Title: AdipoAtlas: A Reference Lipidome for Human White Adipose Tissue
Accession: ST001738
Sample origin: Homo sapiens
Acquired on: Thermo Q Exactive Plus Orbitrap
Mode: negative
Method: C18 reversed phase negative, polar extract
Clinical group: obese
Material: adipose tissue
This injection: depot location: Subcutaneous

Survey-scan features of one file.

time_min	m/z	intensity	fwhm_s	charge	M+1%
25.83	212.075	1.7e6	3	-	-
25.93	132.868	1.8e6	8	-	-
26.00	112.985	7.4e6	6	-	-
26.01	212.075	1.6e6	3	-	-
26.03	212.075	1.6e6	5	-	-
26.05	112.985	7.5e6	10	-	-
26.06	132.868	1.9e6	6	-	-
26.13	132.868	1.9e6	8	-	-
26.18	158.978	1.4e6	62	-	-
26.21	132.868	1.8e6	8	-	-
26.21	212.075	1.6e6	2	-	-
26.25	132.868	1.8e6	3	-	-
26.30	212.075	1.6e6	6	-	-
26.36	212.075	1.7e6	9	-	-
26.42	112.985	7.5e6	4	-	-
26.44	112.986	7.1e6	2	-	-
26.50	212.075	1.6e6	2	-	-
26.55	112.986	7.3e6	3	-	-
26.55	132.868	2.0e6	3	-	-
26.55	212.075	1.6e6	8	-	-
26.65	112.985	7.4e6	3	-	-
26.70	132.868	2.0e6	10	-	-
26.72	212.075	1.6e6	6	-	-
26.81	112.986	7.0e6	2	-	-
26.82	212.075	1.6e6	9	-	-
26.84	132.868	2.1e6	8	-	-
26.96	112.985	7.6e6	11	-	-
27.04	112.986	7.1e6	3	-	-
27.04	212.075	1.7e6	13	-	-
27.29	212.075	1.6e6	10	-	-
27.34	132.868	2.2e6	2	-	-
27.38	132.868	2.3e6	4	-	-
27.41	212.075	1.7e6	5	-	-
27.44	134.865	1.4e6	3	-	-
27.45	112.985	8.4e6	11	1	2
27.45	316.948	3.2e6	258	1	6
27.45	384.935	2.1e6	350	-	-
27.45	452.923	1.9e6	164	-	-
27.45	520.910	1.4e6	161	1	9
27.46	248.960	3.5e6	76	-	-
27.47	132.868	3.5e6	5	-	-
27.48	212.075	1.6e6	12	-	-
27.48	226.966	1.4e6	6	1	5
27.49	362.941	1.3e6	7	1	11
27.50	158.978	3.6e6	6	1	3
27.50	226.966	1.7e6	3	1	4
27.51	378.918	1.7e6	13	1	7
27.52	132.868	6.6e6	5	-	-
27.52	134.865	6.6e6	3	-	-
27.52	136.863	1.6e6	7	-	-
27.52	310.931	1.3e6	9	1	6
27.53	242.943	2.6e6	8	1	4
27.54	232.764	4.5e6	4	-	-
27.54	234.761	2.8e6	4	-	-
27.54	230.766	2.6e6	4	-	-
27.54	440.889	1.7e6	5	1	8
27.55	288.936	1.8e6	6	1	3
27.55	108.935	1.3e6	3	-	-
27.55	372.901	1.9e6	9	1	6
27.55	146.961	1.3e6	4	-	-
27.58	304.914	7.3e6	6	1	6
27.58	502.859	1.6e6	9	1	10
27.59	162.844	1.7e6	4	-	-
27.60	198.803	2.6e6	12	-	-
27.60	196.805	2.2e6	18	-	-
27.60	200.800	1.1e6	15	-	-
27.61	174.956	2.4e7	7	1	3
27.61	434.872	2.1e6	8	1	8
27.61	146.961	1.5e6	4	1	2
27.63	108.935	3.7e6	8	-	-
27.68	164.842	1.7e6	21	-	-
27.68	162.844	2.2e6	5	-	-
27.70	128.883	1.4e6	17	-	-
27.70	130.881	1.1e6	17	-	-
27.71	172.873	1.5e6	3	-	-
27.71	174.871	1.3e6	16	1	2
27.72	108.935	4.0e6	5	1	1
27.74	172.873	1.4e6	9	-	-
27.75	110.934	1.8e6	2	1	2
27.78	108.935	3.6e6	6	-	-
27.84	110.934	1.5e6	3	-	-
27.89	108.935	2.9e6	4	-	-
27.92	108.935	2.5e6	3	-	-
28.00	132.868	1.2e6	3	-	-
28.02	108.935	1.8e6	3	-	-
28.11	108.936	1.5e6	2	-	-
28.18	212.075	1.4e6	20	-	-
28.19	132.868	1.5e6	13	-	-
28.27	132.868	1.6e6	6	-	-
28.29	132.868	1.6e6	2	-	-
28.33	232.764	1.9e6	103	-	-
28.33	132.868	1.7e6	4	-	-
28.43	234.761	1.3e6	82	-	-
28.45	132.868	1.9e6	6	-	-
28.59	212.075	1.4e6	36	-	-
28.67	132.868	2.0e6	15	-	-
28.68	112.986	1.2e6	9	-	-
28.78	112.986	1.2e6	4	-	-
28.85	112.986	1.2e6	5	-	-
28.96	112.986	1.2e6	3	-	-
29.21	174.956	3.1e6	215	-	-
29.22	112.986	1.3e6	7	-	-
29.23	212.075	1.2e6	2	-	-
29.29	132.868	2.2e6	19	-	-
29.30	112.986	1.2e6	2	-	-
29.37	112.986	1.3e6	4	-	-
29.47	132.868	2.1e6	3	-	-
29.60	212.075	1.4e6	38	-	-
29.63	132.868	2.1e6	3	-	-
29.65	134.865	1.9e6	194	-	-
29.66	112.986	1.3e6	10	-	-
29.78	112.986	1.3e6	7	-	-
29.85	132.868	2.1e6	13	-	-
29.88	112.986	1.3e6	5	-	-
30.02	112.986	1.3e6	5	-	-
30.07	132.868	2.0e6	25	-	-
30.08	112.986	1.3e6	5	-	-
30.33	212.075	1.4e6	63	-	-
30.49	112.986	1.3e6	9	-	-
30.51	132.868	1.9e6	5	-	-
30.66	132.868	1.9e6	15	-	-
30.80	132.868	1.9e6	17	-	-
30.81	112.986	1.3e6	26	-	-
31.04	212.075	1.3e6	16	-	-
31.06	112.986	1.3e6	6	-	-
31.19	112.986	1.2e6	2	-	-
31.22	112.985	1.3e6	3	-	-
31.25	112.986	1.3e6	6	-	-
31.42	132.868	1.9e6	8	-	-
31.54	132.868	1.8e6	23	-	-
31.54	112.986	1.3e6	17	-	-
31.64	212.075	1.3e6	12	-	-
31.83	212.075	1.3e6	13	-	-
31.90	134.865	1.2e6	30	-	-
31.95	112.985	1.3e6	3	-	-
31.95	132.868	1.8e6	8	-	-
31.95	206.973	1.2e6	96	-	-
32.00	132.868	1.8e6	8	-	-
32.18	132.868	1.7e6	21	-	-
32.18	112.986	1.3e6	15	-	-
32.41	132.868	1.6e6	4	-	-
32.43	112.986	1.3e6	25	-	-
32.53	132.868	1.7e6	10	-	-
32.62	132.868	1.7e6	7	-	-
32.72	212.075	1.4e6	44	-	-
32.72	206.973	1.2e6	44	-	-
32.73	174.956	2.9e6	81	-	-
32.73	178.978	2.4e6	244	-	-
32.78	132.868	1.7e6	8	-	-
32.91	132.868	1.7e6	25	-	-
32.94	112.986	1.3e6	15	-	-
33.04	112.986	1.3e6	8	-	-
33.23	112.986	1.3e6	26	-	-
33.27	132.868	1.7e6	17	-	-
33.39	212.075	1.4e6	23	-	-
33.54	132.868	1.7e6	8	-	-
33.70	112.986	1.3e6	6	-	-
33.71	132.868	1.7e6	6	-	-
33.87	212.075	1.3e6	21	-	-
